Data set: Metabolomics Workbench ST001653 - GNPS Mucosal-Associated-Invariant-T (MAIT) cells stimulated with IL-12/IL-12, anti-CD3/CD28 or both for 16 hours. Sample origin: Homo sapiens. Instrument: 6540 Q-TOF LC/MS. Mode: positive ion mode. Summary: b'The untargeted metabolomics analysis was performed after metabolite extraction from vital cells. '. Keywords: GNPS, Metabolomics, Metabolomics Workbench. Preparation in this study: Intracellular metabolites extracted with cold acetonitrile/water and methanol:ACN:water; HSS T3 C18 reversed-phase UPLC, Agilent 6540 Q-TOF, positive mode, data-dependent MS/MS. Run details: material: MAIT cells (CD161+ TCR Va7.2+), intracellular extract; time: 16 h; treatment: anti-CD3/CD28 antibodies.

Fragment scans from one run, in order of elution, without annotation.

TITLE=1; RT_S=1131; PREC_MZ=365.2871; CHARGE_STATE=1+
#mass;int
80.946;297
83.047;253
95.034;411
123.042;181
126.051;865
138.904;430
183.060;464
187.080;395
217.122;349
222.904;260
241.237;217
262.215;378
291.137;497
307.270;999
310.311;237
321.118;438
322.124;429
349.199;231

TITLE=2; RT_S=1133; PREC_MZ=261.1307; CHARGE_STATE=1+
#mass;int
64.977;39
80.948;92
96.934;58
163.002;17
169.016;62
188.822;8
199.166;18
200.201;153
200.248;8
218.185;41
221.111;91
229.077;70
239.809;12
244.155;32
253.174;21
257.935;23
261.130;999

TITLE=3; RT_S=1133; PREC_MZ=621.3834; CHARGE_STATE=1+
#mass;int
89.059;52
99.080;24
166.089;53
213.105;18
253.066;27
254.893;33
342.199;19
428.827;13
433.172;23
433.245;24
445.254;13
555.041;14
563.305;15
576.269;13
586.861;43
587.350;18
593.343;28
621.384;999

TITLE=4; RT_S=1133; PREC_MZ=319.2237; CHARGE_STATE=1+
#mass;int
64.977;587
80.946;269
97.969;270
145.020;372
153.050;462
166.848;999
175.964;494
189.089;877
203.098;113
207.135;310
252.002;140
263.158;304
264.199;571
279.181;234
287.195;366
289.174;482
289.213;724
303.146;137

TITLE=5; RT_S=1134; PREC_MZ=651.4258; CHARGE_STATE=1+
#mass;int
71.085;48
133.083;66
145.123;29
153.130;58
209.126;50
213.072;48
289.026;46
289.126;35
312.966;45
349.202;47
382.851;67
469.137;45
561.353;38
602.325;60
608.722;76
609.027;49
609.354;97
651.425;999

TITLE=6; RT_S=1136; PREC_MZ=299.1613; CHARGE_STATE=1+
#mass;int
71.085;284
71.101;63
72.080;119
89.058;114
90.973;152
111.043;464
111.066;44
134.901;53
163.175;58
163.212;32
221.940;39
239.150;78
245.276;119
261.143;101
261.731;112
284.207;32
296.155;140
299.165;999

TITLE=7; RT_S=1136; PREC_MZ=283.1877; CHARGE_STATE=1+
#mass;int
80.946;971
80.989;44
84.081;780
90.976;220
95.882;60
96.049;65
113.070;999
162.157;107
211.110;761
214.177;195
265.148;372
265.193;61
268.296;324
283.185;499

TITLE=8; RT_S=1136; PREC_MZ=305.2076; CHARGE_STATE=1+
#mass;int
85.999;203
90.978;290
114.053;36
135.116;224
135.162;18
174.005;106
179.154;157
194.931;36
203.035;74
212.237;139
232.850;52
233.141;78
239.128;184
244.134;74
305.207;999

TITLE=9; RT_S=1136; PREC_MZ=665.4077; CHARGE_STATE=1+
#mass;int
62.058;20
64.979;42
99.080;9
106.950;9
271.149;20
288.913;9
394.312;25
395.215;21
407.127;18
460.770;19
551.260;32
600.301;11
630.884;60
631.900;20
643.769;15
648.851;9
662.099;9
665.406;999

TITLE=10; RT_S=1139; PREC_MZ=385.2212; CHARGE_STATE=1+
#mass;int
80.946;170
89.058;64
90.063;111
133.086;168
151.093;40
227.123;260
262.069;44
282.273;220
300.893;85
319.187;44
341.192;176
342.190;35
342.233;88
353.228;146
354.236;34
363.127;136
369.237;152
385.219;999

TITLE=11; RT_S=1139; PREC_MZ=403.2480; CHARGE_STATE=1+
#mass;int
72.046;53
107.084;130
147.098;138
177.089;225
195.101;58
198.883;155
283.258;115
284.267;202
329.168;55
347.073;83
347.181;84
347.256;178
362.176;162
363.176;65
373.233;307
373.268;130
373.318;32
403.248;999

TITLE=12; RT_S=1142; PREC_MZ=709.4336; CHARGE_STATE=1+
#mass;int
89.057;68
216.948;18
271.296;42
290.241;60
304.909;35
325.705;23
352.895;18
395.203;29
438.832;33
441.888;16
481.135;13
540.731;37
547.758;19
555.054;26
641.380;21
676.038;17
683.341;21
709.432;999

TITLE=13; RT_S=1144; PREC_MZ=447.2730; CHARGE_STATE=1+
#mass;int
90.062;147
101.058;189
123.077;92
143.069;252
145.018;82
207.131;72
217.125;208
244.865;116
259.128;82
305.124;60
315.174;98
349.142;121
379.112;133
401.262;80
418.250;155
427.918;127
433.255;145
447.276;999

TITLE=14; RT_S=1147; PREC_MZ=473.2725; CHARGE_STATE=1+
#mass;int
83.049;37
89.060;34
129.088;24
133.086;28
145.121;45
156.957;32
232.084;19
331.183;18
344.224;22
355.147;23
418.221;19
425.241;19
432.246;43
442.294;44
453.262;21
460.258;24
463.297;37
473.271;999

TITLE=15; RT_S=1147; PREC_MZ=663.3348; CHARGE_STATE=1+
#mass;int
89.060;143
265.962;65
287.167;37
291.219;23
312.145;36
363.779;22
391.833;26
461.876;25
465.228;22
491.328;26
503.295;21
529.282;34
565.344;57
589.327;36
629.357;26
630.366;103
630.884;28
663.336;999

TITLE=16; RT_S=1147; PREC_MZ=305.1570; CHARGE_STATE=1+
#mass;int
92.056;33
116.975;15
121.065;43
137.947;8
160.025;74
164.807;16
179.128;10
199.167;56
199.860;23
199.971;16
232.828;31
260.221;51
260.253;6
275.161;74
305.156;999

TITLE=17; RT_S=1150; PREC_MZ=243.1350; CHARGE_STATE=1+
#mass;int
62.058;999
62.090;66
79.053;207
102.091;207
158.091;135
167.907;69
168.865;583
176.115;401
181.882;199
197.098;270
209.755;217
213.115;70
226.252;219
229.181;169

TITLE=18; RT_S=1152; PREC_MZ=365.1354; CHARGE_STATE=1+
#mass;int
90.976;155
101.058;118
126.053;558
133.083;123
163.071;147
189.041;178
199.170;801
199.866;73
200.170;117
214.913;151
237.109;166
262.212;387
286.237;174
292.182;85
307.271;406
309.275;147
335.214;134
365.135;999

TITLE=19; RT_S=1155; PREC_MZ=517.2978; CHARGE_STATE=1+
#mass;int
87.042;55
89.061;44
90.976;26
101.058;24
115.073;46
117.090;39
142.160;38
177.112;35
226.946;35
322.182;51
403.243;22
421.197;32
426.276;20
445.784;32
452.799;21
462.254;32
490.284;36
517.297;999

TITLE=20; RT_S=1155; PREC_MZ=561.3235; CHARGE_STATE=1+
#mass;int
90.063;23
103.040;13
127.075;262
128.078;28
129.090;18
204.952;11
220.933;17
271.075;13
289.145;11
390.142;17
435.154;26
474.294;11
475.181;60
476.189;49
504.332;13
517.226;26
527.321;13
561.322;999

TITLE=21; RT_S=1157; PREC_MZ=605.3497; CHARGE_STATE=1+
#mass;int
103.075;13
265.138;16
293.168;11
341.202;13
354.885;11
374.041;12
377.207;10
401.837;10
509.771;11
514.047;20
517.296;13
556.309;12
571.815;15
571.845;28
572.338;18
584.337;17
585.668;20
605.349;999

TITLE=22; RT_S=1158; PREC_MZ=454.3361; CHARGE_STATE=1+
#mass;int
89.060;73
199.169;999
200.173;157

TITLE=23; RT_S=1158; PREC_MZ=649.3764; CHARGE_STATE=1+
#mass;int
89.058;48
123.042;27
141.003;27
144.077;19
207.094;15
362.926;16
451.215;35
515.791;24
545.187;22
614.847;36
615.376;30
615.886;29
616.377;16
616.867;26
628.711;21
629.031;17
629.378;16
649.374;999

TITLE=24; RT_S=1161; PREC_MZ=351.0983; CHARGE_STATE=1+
#mass;int
60.960;51
81.116;56
90.977;495
98.954;96
158.970;96
176.105;450
202.137;55
226.112;283
247.888;999
247.955;59
295.210;317
296.076;67
311.022;129
317.814;83
319.220;551
321.199;55
337.115;168

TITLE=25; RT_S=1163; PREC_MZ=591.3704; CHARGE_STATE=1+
#mass;int
89.059;8
591.370;999

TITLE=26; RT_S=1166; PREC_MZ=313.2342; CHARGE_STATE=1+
#mass;int
64.017;86
80.948;45
91.054;839
92.058;37
100.075;37
143.902;56
146.908;131
149.020;123
150.024;139
173.973;69
179.170;133
212.199;57
218.191;55
242.881;66
254.248;125
313.234;999

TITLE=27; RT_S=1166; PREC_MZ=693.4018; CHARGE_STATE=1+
#mass;int
159.099;28
199.093;29
226.951;44
296.867;28
327.933;25
354.885;51
362.927;60
420.879;27
431.761;32
563.300;25
567.743;33
617.655;34
635.398;99
659.408;21
659.906;92
660.391;69
672.380;27
693.402;999

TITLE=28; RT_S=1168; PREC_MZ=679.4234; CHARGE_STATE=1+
#mass;int
679.422;999

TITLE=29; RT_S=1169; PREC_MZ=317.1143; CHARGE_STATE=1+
#mass;int
73.028;999
73.051;101
82.945;831
85.104;69
99.969;623
99.993;70
106.084;693
116.998;529
125.095;740
125.146;57
179.849;176
218.054;635
228.865;182
229.287;228
244.885;301
256.259;894
271.146;115
274.053;315

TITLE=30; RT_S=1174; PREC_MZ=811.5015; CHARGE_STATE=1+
#mass;int
184.074;41
419.833;10
505.315;10
508.779;16
539.236;10
541.890;15
549.062;11
572.824;20
581.698;12
607.907;20
629.550;13
676.859;14
677.713;14
712.699;24
764.380;19
775.446;17
809.264;10
811.502;999

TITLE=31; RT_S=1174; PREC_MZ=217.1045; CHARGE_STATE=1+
#mass;int
84.079;647
90.975;386
91.003;44
99.098;59
103.052;857
105.032;999
105.076;59
117.002;463
143.074;629
161.130;208
175.106;200
176.106;248
203.141;531
217.102;794

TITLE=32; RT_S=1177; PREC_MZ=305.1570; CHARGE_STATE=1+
#mass;int
82.946;16
90.976;135
92.056;33
105.932;10
144.861;6
151.094;20
151.111;7
158.889;33
175.917;64
205.139;44
244.227;48
244.273;7
260.221;21
305.157;999

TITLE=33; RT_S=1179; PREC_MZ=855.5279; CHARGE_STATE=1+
#mass;int
158.965;49
163.000;39
200.111;27
226.950;179
265.958;47
353.108;46
443.675;30
493.336;45
586.228;27
703.539;36
720.680;38
721.659;40
723.029;25
790.449;31
821.489;78
833.963;76
839.581;22
855.526;999

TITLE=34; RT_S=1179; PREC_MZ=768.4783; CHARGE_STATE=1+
#mass;int
89.056;40
216.919;21
226.949;16
356.911;22
430.915;22
431.280;15
431.448;10
462.520;13
467.202;16
475.417;11
504.095;13
627.532;47
627.906;19
628.529;19
652.358;12
725.263;24
738.825;20
768.477;999

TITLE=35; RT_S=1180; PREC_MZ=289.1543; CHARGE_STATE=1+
#mass;int
85.997;657
89.058;240
90.976;999
91.020;58
132.098;341
151.864;58
172.112;338
172.862;372
185.049;71
259.170;305

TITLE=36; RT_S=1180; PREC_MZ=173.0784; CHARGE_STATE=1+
#mass;int
67.936;999
88.074;492
92.965;591
146.084;523
147.093;313
149.959;52
156.172;667
160.095;221

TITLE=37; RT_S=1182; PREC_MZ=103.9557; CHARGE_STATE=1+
#mass;int
71.348;250
91.041;999
91.069;112

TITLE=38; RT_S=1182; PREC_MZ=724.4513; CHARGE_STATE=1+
#mass;int
133.086;79
145.083;38
157.097;32
272.252;35
309.193;29
316.868;33
361.268;26
364.254;54
454.294;26
522.140;26
590.819;33
614.345;26
635.523;33
666.476;150
667.482;89
689.914;25
709.430;25
724.451;999

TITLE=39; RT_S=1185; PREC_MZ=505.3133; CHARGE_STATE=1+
#mass;int
80.947;39
89.061;62
90.976;45
101.097;21
133.083;41
145.121;49
188.101;26
216.923;27
249.084;24
277.137;26
303.870;21
337.886;22
341.939;31
374.185;22
419.233;33
438.262;24
453.267;21
505.313;999

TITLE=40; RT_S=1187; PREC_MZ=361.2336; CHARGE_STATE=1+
#mass;int
67.051;89
82.944;162
88.038;35
90.976;604
129.015;143
158.966;148
218.032;68
237.019;101
258.178;71
285.090;27
331.143;29
361.233;999

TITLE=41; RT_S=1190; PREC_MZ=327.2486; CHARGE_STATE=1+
#mass;int
91.053;88
102.090;165
111.115;31
123.041;117
160.094;154
165.088;54
187.226;120
195.096;156
195.155;10
207.098;15
215.025;159
215.085;9
229.108;11
246.842;21
265.101;50
311.306;27
327.251;999

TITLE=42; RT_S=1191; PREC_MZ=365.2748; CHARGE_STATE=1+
#mass;int
69.069;414
90.975;191
96.919;393
126.054;673
129.048;235
134.106;560
233.150;306
235.127;224
237.072;740
263.211;200
263.857;142
265.130;163
269.095;165
276.874;589
307.274;999
327.192;297
333.161;157
365.274;547

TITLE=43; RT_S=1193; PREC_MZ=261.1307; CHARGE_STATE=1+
#mass;int
99.970;84
121.102;41
135.079;61
151.018;40
168.147;102
168.177;13
168.202;8
261.131;999

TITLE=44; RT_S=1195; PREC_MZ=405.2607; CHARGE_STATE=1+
#mass;int
73.063;22
80.947;21
85.100;26
90.977;15
94.024;24
95.084;28
111.004;16
124.989;14
260.170;21
283.177;13
339.159;19
359.165;22
360.321;23
373.261;13
375.244;24
389.269;36
403.222;15
405.261;999

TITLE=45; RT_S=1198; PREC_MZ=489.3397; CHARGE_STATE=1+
#mass;int
80.949;25
89.059;34
103.074;12
106.948;11
133.085;30
134.086;13
168.948;14
216.919;26
226.947;23
278.217;12
359.200;20
359.221;23
367.228;23
427.820;19
447.240;20
472.329;17
475.942;13
489.339;999

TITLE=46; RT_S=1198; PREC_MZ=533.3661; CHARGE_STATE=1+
#mass;int
87.042;21
89.059;35
90.063;32
123.041;26
147.101;42
177.109;24
271.979;19
315.175;36
331.857;35
368.745;22
404.231;42
483.982;26
510.068;31
513.310;27
516.356;25
516.804;30
520.796;34
533.365;999

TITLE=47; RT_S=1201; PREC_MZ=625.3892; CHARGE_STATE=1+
#mass;int
87.043;18
89.060;55
101.094;24
129.091;16
131.106;21
133.083;19
151.086;17
172.091;27
189.147;28
226.952;31
529.985;24
592.350;52
595.470;29
602.680;49
603.694;27
604.007;21
604.036;16
625.391;999

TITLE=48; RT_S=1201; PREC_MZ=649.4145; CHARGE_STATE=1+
#mass;int
87.043;59
103.075;90
115.073;91
133.087;115
146.123;88
147.102;71
172.106;105
178.112;59
221.138;63
264.185;57
310.203;72
379.117;136
395.232;59
447.099;150
506.325;60
621.378;58
628.337;89
649.410;999

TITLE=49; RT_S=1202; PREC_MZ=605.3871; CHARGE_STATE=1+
#mass;int
67.014;69
89.060;110
101.096;78
133.085;158
187.111;94
189.146;82
205.143;77
219.799;95
372.898;77
476.234;103
536.067;95
575.847;67
583.672;66
584.016;137
586.686;77
590.852;72
591.360;109
605.388;999

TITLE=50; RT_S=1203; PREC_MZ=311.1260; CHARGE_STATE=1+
#mass;int
60.081;159
121.065;46
139.111;128
142.939;999
163.066;70
172.999;44
201.882;66
311.125;144

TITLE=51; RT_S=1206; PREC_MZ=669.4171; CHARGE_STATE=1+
#mass;int
89.061;11
147.002;11
161.044;23
215.125;14
549.315;25
573.966;12
574.009;16
582.816;21
600.859;22
626.911;12
636.363;51
637.382;18
648.404;12
655.698;11
657.390;19
661.661;15
665.828;12
669.417;999

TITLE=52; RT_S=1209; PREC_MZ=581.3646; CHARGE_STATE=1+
#mass;int
87.045;40
87.063;34
89.059;52
90.976;28
101.060;28
107.069;27
208.115;39
263.124;39
311.122;49
312.128;29
379.112;32
447.096;39
493.353;27
499.788;30
509.794;39
564.341;58
568.943;39
581.365;999

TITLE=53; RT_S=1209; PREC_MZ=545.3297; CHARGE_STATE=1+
#mass;int
60.052;19
81.032;36
82.944;37
83.049;21
86.103;21
87.044;24
89.059;53
90.062;19
104.041;19
227.198;31
273.047;21
290.852;21
311.126;30
330.182;23
512.317;25
530.303;22
531.634;19
545.329;999

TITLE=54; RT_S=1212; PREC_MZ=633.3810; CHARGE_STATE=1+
#mass;int
73.027;12
81.031;16
85.063;12
90.063;12
200.117;19
226.953;22
228.204;21
243.118;14
311.123;20
420.796;15
454.778;20
593.692;17
599.342;14
599.869;19
600.878;17
601.380;14
612.696;20
633.381;999

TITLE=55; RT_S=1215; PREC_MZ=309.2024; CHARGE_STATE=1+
#mass;int
60.081;255
90.976;242
90.996;47
111.114;126
142.939;873
144.166;62
179.103;120
221.148;201
234.164;182
259.221;57
266.175;116
270.029;85
309.205;999

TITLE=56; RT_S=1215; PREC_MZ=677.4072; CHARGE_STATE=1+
#mass;int
133.082;15
205.142;13
210.115;17
225.126;13
227.196;12
235.132;21
287.142;15
311.124;12
406.179;14
451.211;14
578.367;15
628.037;12
656.054;23
656.736;13
657.372;18
666.028;12
669.511;16
677.406;999

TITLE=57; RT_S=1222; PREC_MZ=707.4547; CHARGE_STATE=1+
#mass;int
707.454;999

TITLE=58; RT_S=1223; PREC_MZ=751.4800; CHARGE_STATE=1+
#mass;int
751.480;999
751.880;6

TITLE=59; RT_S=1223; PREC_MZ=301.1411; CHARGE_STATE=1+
#mass;int
80.946;450
107.084;709
144.056;193
145.011;290
145.036;47
215.863;560
224.849;999
226.217;814
256.104;568
256.177;80

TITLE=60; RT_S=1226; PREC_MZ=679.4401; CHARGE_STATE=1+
#mass;int
87.043;729
194.103;497
202.121;927
224.131;558
226.948;469
323.918;493
554.669;500
619.401;999
636.359;566
647.062;653
656.391;464
657.076;836
657.327;460
657.398;437
657.735;528
660.387;876
661.031;506
661.732;573
